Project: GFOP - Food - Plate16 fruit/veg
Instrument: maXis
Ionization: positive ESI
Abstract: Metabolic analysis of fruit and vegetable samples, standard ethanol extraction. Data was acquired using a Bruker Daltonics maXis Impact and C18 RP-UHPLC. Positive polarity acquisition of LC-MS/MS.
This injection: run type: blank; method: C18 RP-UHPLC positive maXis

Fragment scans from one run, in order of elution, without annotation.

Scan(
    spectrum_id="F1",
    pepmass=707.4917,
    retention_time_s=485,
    mass=[184.0729,292.2314,707.4922],
    ab=[11,6,100]
)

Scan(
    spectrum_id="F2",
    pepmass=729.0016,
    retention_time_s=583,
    mass=[175.1308,184.0739,186.1305,599.5020,600.5062,601.5164,602.5255,603.5375,727.4946,728.9998],
    ab=[5,51,6,7,7,22,10,7,10,100]
)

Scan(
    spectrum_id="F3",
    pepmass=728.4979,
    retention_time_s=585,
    mass=[175.1320,184.0744,337.1133,339.2924,447.2911,599.4956,601.5139,602.5310,603.5225,728.4952],
    ab=[6,44,4,6,6,7,24,9,5,100]
)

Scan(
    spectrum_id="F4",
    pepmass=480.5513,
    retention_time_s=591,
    mass=[203.0546,480.5519],
    ab=[4,100]
)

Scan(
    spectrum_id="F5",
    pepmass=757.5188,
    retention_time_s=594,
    mass=[117.0937,184.0732,185.0789,369.3412,505.3306,575.5059,577.5207,621.4185,631.5648,757.5148],
    ab=[4,100,5,2,2,3,3,2,3,66]
)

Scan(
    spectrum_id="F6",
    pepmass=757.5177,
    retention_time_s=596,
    mass=[115.0748,184.0746,185.0776,447.2924,505.3369,563.3785,575.5003,577.5143,631.5582,757.5172],
    ab=[3,78,4,3,3,4,6,3,6,100]
)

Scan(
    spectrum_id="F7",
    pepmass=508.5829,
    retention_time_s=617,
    mass=[203.0488,506.5666,508.5829],
    ab=[6,10,100]
)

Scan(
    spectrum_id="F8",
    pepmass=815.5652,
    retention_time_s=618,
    mass=[117.0919,175.1334,184.0730,203.0519,389.2496,563.3872,673.6117,679.4604,689.6519,815.5601],
    ab=[3,3,6,3,3,5,4,3,5,100]
)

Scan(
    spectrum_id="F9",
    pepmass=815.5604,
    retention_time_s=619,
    mass=[117.0921,184.0708,233.1809,337.1077,389.2534,447.2949,505.3353,679.4684,689.6468,815.5610],
    ab=[4,5,3,4,3,3,4,3,4,100]
)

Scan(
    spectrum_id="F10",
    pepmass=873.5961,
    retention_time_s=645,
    mass=[190.9049,203.0536,389.2512,447.2906,505.3347,621.4101,679.4537,737.4943,795.5408,873.6017],
    ab=[5,3,4,5,4,3,4,3,3,100]
)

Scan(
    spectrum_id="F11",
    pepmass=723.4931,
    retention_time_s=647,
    mass=[148.9973,575.5073,595.4686,596.4738,597.4837,598.4896,599.5068,601.5180,721.4765,723.4896],
    ab=[100,25,21,12,59,17,36,28,25,75]
)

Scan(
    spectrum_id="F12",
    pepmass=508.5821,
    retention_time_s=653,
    mass=[506.5677,508.5836],
    ab=[9,100]
)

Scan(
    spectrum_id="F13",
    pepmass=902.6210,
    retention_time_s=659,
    mass=[186.1257,203.0501,389.2570,447.2922,563.3844,679.4550,737.5010,795.5550,902.6224],
    ab=[2,3,2,3,3,2,4,3,100]
)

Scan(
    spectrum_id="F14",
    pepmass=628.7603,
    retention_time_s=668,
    mass=[190.9016,447.2812,628.7602],
    ab=[6,4,100]
)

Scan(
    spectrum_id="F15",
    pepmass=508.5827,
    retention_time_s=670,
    mass=[254.2490,255.2535,271.2751,272.2770,281.2958,282.2803,283.2800,299.3001,506.5537,508.5810],
    ab=[43,10,16,6,8,52,9,8,7,100]
)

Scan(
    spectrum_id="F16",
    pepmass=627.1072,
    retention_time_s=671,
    mass=[117.0943,186.1261,190.9013,389.2458,438.2884,447.2957,505.3387,563.3820,621.4214,624.0326],
    ab=[20,19,19,24,37,29,23,35,23,100]
)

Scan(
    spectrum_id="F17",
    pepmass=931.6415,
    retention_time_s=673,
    mass=[157.1207,389.2495,505.3425,563.3773,621.4128,737.4934,931.6411],
    ab=[4,3,4,3,4,3,100]
)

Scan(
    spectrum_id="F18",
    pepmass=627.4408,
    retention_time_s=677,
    mass=[190.9044,351.2187,389.2481,438.7936,563.3707,612.7457,621.4123,624.0331,624.3776,625.3760],
    ab=[52,30,29,27,38,30,39,100,29,25]
)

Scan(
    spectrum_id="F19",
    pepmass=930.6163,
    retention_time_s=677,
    mass=[200.1191,417.2500,475.2907,533.3262,591.3682,707.4543,759.4836,765.5033,928.1393,930.6154],
    ab=[3,3,7,3,5,5,4,3,4,100]
)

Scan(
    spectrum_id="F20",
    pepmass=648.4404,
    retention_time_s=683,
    mass=[389.2476,409.2666,438.2979,447.2990,467.3119,563.3795,648.4414],
    ab=[4,3,3,3,3,3,100]
)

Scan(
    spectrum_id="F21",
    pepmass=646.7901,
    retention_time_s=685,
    mass=[313.1916,389.2491,438.2827,447.2931,496.3407,505.3336,621.4220],
    ab=[79,57,100,95,49,64,92]
)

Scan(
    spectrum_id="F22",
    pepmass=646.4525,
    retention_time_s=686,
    mass=[313.1989,389.2544,409.7704,438.2872,447.2920,467.3085,496.3342,505.3380,621.4157,632.4260],
    ab=[34,39,33,53,100,43,48,84,49,45]
)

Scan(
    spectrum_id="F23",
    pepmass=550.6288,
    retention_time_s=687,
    mass=[550.5421,550.6294],
    ab=[4,100]
)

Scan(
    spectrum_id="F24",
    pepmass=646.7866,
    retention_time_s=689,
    mass=[233.1723,380.2486,409.2688,438.2833,447.2968,467.3068,505.3393,563.3711,621.4314,632.4162],
    ab=[45,67,100,67,85,64,45,55,55,47]
)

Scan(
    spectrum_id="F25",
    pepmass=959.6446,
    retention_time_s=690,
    mass=[99.0812,157.1229,200.1201,359.2092,533.3331,707.4547,823.5394,881.5844,957.6389,959.6421],
    ab=[4,5,5,5,8,7,5,5,7,100]
)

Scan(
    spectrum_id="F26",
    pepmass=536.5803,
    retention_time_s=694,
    mass=[203.0531,280.2673,282.2791,283.2834,284.2922,284.8118,318.7915,354.8166,381.8031,536.5803],
    ab=[20,3,7,2,6,3,2,2,6,100]
)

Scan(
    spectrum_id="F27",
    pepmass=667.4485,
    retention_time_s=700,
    mass=[226.9534,389.2469,394.7458,409.2684,447.2944,452.2971,467.3038,651.4370,651.7653,667.4500],
    ab=[4,3,4,4,4,4,4,4,5,100]
)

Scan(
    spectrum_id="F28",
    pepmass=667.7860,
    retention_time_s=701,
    mass=[380.7501,409.2663,423.2695,447.2931,467.3041,533.3306,563.3797,651.7706,652.0983,667.7892],
    ab=[3,4,3,4,2,3,3,5,2,100]
)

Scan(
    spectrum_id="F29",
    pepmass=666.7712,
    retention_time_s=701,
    mass=[380.2446,409.2691,417.2452,447.2977,452.2848,467.3105,475.2862,651.4347,651.7652,666.7706],
    ab=[7,8,6,10,6,6,6,10,6,100]
)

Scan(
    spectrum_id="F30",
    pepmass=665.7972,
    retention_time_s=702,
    mass=[87.0461,136.0613,157.1232,438.2923,438.7878,447.2979,467.3101,533.3265,651.4316,651.7746],
    ab=[53,53,61,69,83,75,60,100,89,75]
)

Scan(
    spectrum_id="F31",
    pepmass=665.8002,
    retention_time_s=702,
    mass=[417.2460,423.2701,438.2843,438.7877,467.3062,496.3250,505.3274,621.4106,649.4134,651.4301],
    ab=[76,68,100,75,92,58,62,61,73,84]
)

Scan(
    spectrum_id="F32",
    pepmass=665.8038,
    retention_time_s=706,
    mass=[186.1257,389.2559,409.2568,448.3022,467.3103,495.2633,563.3819,621.4164,651.4331,663.4512],
    ab=[78,58,93,62,100,93,56,58,56,59]
)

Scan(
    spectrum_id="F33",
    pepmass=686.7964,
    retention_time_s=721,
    mass=[183.1733,383.3202,405.3019,439.3747,467.4096,468.4128,489.3915,495.4471,523.4656,686.7996],
    ab=[21,19,17,42,89,23,37,17,16,100]
)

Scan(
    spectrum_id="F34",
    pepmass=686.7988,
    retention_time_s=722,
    mass=[183.1729,383.3203,411.3580,439.3808,467.4111,468.4151,489.3907,495.4513,523.4763,686.8032],
    ab=[12,12,12,26,42,18,26,10,17,100]
)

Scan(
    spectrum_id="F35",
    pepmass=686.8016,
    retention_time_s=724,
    mass=[383.3182,411.3477,439.3801,461.3617,467.4074,468.4199,489.3887,495.4472,523.4705,686.8047],
    ab=[32,22,31,21,77,31,20,19,22,100]
)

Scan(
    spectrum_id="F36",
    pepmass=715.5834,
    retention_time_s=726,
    mass=[411.3427,412.3466,433.3308,467.4115,468.4092,521.4525,543.4291,712.4482,715.5843],
    ab=[10,5,8,8,6,5,5,5,100]
)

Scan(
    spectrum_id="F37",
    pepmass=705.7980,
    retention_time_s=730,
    mass=[365.2151,417.2471,452.7865,481.3029,533.3351,690.1319,690.4525,705.8000],
    ab=[5,8,4,5,5,9,5,100]
)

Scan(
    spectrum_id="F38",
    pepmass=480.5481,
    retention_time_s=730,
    mass=[480.4835,480.5495],
    ab=[5,100]
)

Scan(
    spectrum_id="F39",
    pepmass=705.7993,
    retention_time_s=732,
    mass=[157.1201,411.3555,438.2880,452.2803,475.2861,690.1318,690.4516,705.7979],
    ab=[5,6,5,5,5,9,5,100]
)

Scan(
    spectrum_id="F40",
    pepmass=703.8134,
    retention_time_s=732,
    mass=[394.2478,423.2616,568.3730,575.5015,690.4662],
    ab=[63,82,70,74,100]
)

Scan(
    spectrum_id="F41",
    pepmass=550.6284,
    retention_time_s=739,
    mass=[549.3465,550.5352,550.6298],
    ab=[2,4,100]
)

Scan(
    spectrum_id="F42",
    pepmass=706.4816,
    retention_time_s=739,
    mass=[409.7718,447.2863,467.3099,679.4607,706.4816],
    ab=[4,3,5,4,100]
)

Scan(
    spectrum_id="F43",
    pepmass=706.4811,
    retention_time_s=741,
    mass=[447.3004,467.8168,496.3275,621.4129,690.4688,706.4796],
    ab=[5,5,4,5,4,100]
)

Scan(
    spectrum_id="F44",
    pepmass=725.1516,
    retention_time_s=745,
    mass=[148.9970,475.2965,539.3392,575.5010,597.4831,599.5032,685.4366,706.8275,723.4908,725.1473],
    ab=[28,5,6,8,9,7,6,5,12,100]
)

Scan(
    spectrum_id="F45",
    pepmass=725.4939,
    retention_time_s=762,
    mass=[148.9964,438.2835,577.5186,578.5187,597.4841,598.4973,599.5048,685.4313,723.4987,725.4985],
    ab=[26,6,13,7,17,6,10,8,23,100]
)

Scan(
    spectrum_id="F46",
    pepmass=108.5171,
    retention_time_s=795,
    mass=[57.9354,72.9367,87.0039,88.0060,90.9479,92.9485,97.0086,99.9487,102.9569,106.0135],
    ab=[100,31,28,50,60,30,31,80,38,76]
)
